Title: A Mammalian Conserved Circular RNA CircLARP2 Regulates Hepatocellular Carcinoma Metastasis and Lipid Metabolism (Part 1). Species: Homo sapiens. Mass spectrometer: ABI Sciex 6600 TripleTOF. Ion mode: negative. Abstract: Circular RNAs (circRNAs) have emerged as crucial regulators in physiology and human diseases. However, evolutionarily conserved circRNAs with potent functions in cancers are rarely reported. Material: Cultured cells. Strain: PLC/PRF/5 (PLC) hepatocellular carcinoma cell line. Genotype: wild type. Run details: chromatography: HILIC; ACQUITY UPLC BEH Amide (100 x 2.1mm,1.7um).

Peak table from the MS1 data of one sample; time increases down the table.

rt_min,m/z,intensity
11.79,248.9731,2.9e3
11.79,158.1301,1.4e3
11.79,223.0306,1.1e3
11.80,255.2325,3.5e3
11.81,233.1540,3.5e3
11.81,148.0402,1.1e3
11.82,149.0254,1.4e3
11.83,135.9693,3.5e3
11.83,223.0266,1.2e3
11.83,219.1773,1.4e3
11.84,89.0268,1.8e3
11.84,227.2012,1.2e3
11.84,199.1679,2.5e3
11.84,138.0172,2.8e3
11.85,232.9282,1.4e3
11.86,183.1391,2.2e3
11.87,135.9695,3.0e3
11.87,232.9237,1.5e3
11.89,152.0374,1.9e3
11.89,255.2330,3.6e3
11.89,227.2045,1.2e3
11.90,220.1464,1.7e3
11.90,401.9001,1.4e3
11.90,265.1472,2.3e3
11.90,283.2654,2.2e3
11.90,223.0259,1.2e3
11.91,248.9743,3.1e3
11.91,250.1484,2.1e3
11.93,196.0100,1.6e3
11.93,227.2038,1.3e3
11.95,250.1423,1.9e3
